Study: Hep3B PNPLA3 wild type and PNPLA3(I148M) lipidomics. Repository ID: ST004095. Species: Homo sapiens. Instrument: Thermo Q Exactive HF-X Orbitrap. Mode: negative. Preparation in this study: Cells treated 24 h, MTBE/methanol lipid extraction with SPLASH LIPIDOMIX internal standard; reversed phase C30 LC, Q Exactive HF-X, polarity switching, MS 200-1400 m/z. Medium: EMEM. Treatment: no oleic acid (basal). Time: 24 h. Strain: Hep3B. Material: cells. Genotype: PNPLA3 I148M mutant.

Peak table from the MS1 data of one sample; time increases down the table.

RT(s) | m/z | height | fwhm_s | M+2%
154 | 540.5622 | 5.3e4 | 12 | -
154 | 744.2925 | 4.5e4 | 7 | -
155 | 1035.6621 | 5.7e4 | 7 | -
155 | 555.1550 | 4.1e4 | 7 | -
155 | 203.0597 | 3.8e4 | 25 | -
155 | 520.2655 | 1.7e5 | 7 | -
155 | 214.4856 | 1.1e5 | 17 | -
155 | 947.6114 | 8.3e4 | 5 | -
155 | 676.3058 | 5.6e4 | 10 | -
155 | 670.2889 | 5.0e4 | 9 | -
155 | 227.9815 | 3.9e4 | 11 | -
155 | 227.0921 | 3.8e4 | 11 | -
156 | 271.0158 | 1.9e5 | 26 | -
156 | 249.9635 | 1.4e5 | 28 | -
156 | 255.2328 | 9.0e4 | 12 | -
156 | 453.3002 | 4.7e4 | 6 | -
157 | 321.2103 | 1.1e5 | 7 | -
157 | 515.2625 | 1.0e5 | 9 | -
158 | 215.1284 | 3.6e4 | 18 | -
159 | 301.0998 | 4.6e4 | 26 | -
159 | 304.9140 | 3.7e4 | 91 | -
160 | 297.0589 | 6.4e4 | 16 | -
160 | 311.2226 | 5.5e4 | 4 | -
160 | 1101.7805 | 5.0e4 | 6 | -
160 | 262.0748 | 4.6e4 | 108 | -
160 | 236.1414 | 4.0e4 | 8 | -
161 | 275.0762 | 8.8e4 | 34 | -
161 | 507.3284 | 6.3e4 | 12 | -
161 | 599.2178 | 5.6e4 | 10 | -
161 | 577.4132 | 5.2e4 | 6 | -
161 | 441.2465 | 3.6e4 | 7 | -
162 | 641.3774 | 2.8e5 | 9 | -
162 | 709.3643 | 8.8e4 | 7 | -
162 | 703.3480 | 6.6e4 | 10 | -
162 | 423.2751 | 6.2e4 | 13 | -
162 | 566.3726 | 4.3e4 | 7 | -
162 | 302.8319 | 4.0e4 | 14 | -
162 | 407.1685 | 3.8e4 | 19 | -
162 | 573.1473 | 3.8e4 | 9 | -
162 | 573.1260 | 3.5e4 | 7 | -
163 | 573.1377 | 5.5e4 | 7 | -
163 | 401.0826 | 5.2e4 | 26 | -
163 | 387.1029 | 4.6e4 | 7 | -
164 | 506.3249 | 1.9e5 | 10 | -
164 | 299.9188 | 1.9e5 | 19 | -
164 | 512.3625 | 7.7e4 | 11 | -
164 | 256.9548 | 5.5e4 | 18 | -
164 | 264.9343 | 4.1e4 | 15 | -
164 | 280.0550 | 3.6e4 | 30 | -
165 | 576.3986 | 1.2e5 | 10 | -
165 | 288.2927 | 8.6e4 | 7 | -
165 | 214.4881 | 6.8e4 | 7 | -
165 | 638.3675 | 4.8e4 | 16 | -
165 | 555.1551 | 4.5e4 | 15 | -
165 | 340.2030 | 4.4e4 | 9 | -
165 | 634.3334 | 4.3e4 | 7 | -
165 | 344.9789 | 4.2e4 | 29 | -
166 | 553.3250 | 1.6e5 | 6 | -
166 | 491.2622 | 1.5e5 | 14 | -
166 | 281.2487 | 4.9e4 | 10 | -
166 | 359.0707 | 4.2e4 | 24 | -
167 | 242.9942 | 4.4e4 | 7 | -
167 | 227.9815 | 3.7e4 | 7 | -
168 | 546.2807 | 5.8e4 | 9 | -
170 | 339.2326 | 5.5e4 | 12 | -
174 | 681.2963 | 3.7e4 | 17 | -
183 | 524.3357 | 1.1e5 | 13 | -
185 | 436.2832 | 1.5e5 | 7 | -
186 | 599.3203 | 1.8e5 | 6 | 9
188 | 511.3040 | 1.1e5 | 8 | -
190 | 526.3516 | 7.1e4 | 12 | -
191 | 494.3251 | 4.8e4 | 9 | -
193 | 365.2366 | 4.2e4 | 6 | -
194 | 271.2280 | 1.1e5 | 7 | -
194 | 524.2997 | 4.2e4 | 13 | -
195 | 462.2990 | 5.6e4 | 9 | -
198 | 580.3621 | 4.2e4 | 13 | -
198 | 664.4198 | 3.6e4 | 10 | -
202 | 492.3095 | 5.1e4 | 7 | -
205 | 511.3040 | 4.6e4 | 7 | -
205 | 599.2178 | 5.4e4 | 7 | 17
208 | 327.2329 | 2.5e5 | 12 | -
214 | 555.1549 | 6.3e4 | 7 | 24
226 | 303.2329 | 6.2e4 | 11 | -
229 | 694.4304 | 1.7e5 | 20 | -
229 | 443.2624 | 4.5e4 | 9 | -
232 | 212.9645 | 4.1e4 | 88 | -
235 | 236.9294 | 3.6e4 | 11 | -
236 | 555.1549 | 9.8e4 | 6 | -
236 | 720.4461 | 4.6e4 | 22 | -
236 | 772.3239 | 4.5e4 | 6 | -
237 | 568.6056 | 4.8e4 | 11 | -
237 | 227.9815 | 4.5e4 | 14 | -
238 | 636.3495 | 2.5e5 | 11 | -
238 | 704.3371 | 8.3e4 | 11 | -
238 | 329.2484 | 3.7e4 | 7 | -
239 | 387.1030 | 5.3e4 | 11 | -
240 | 469.2780 | 1.7e5 | 10 | -
240 | 214.4829 | 8.8e4 | 6 | -
240 | 348.9539 | 6.0e4 | 14 | -
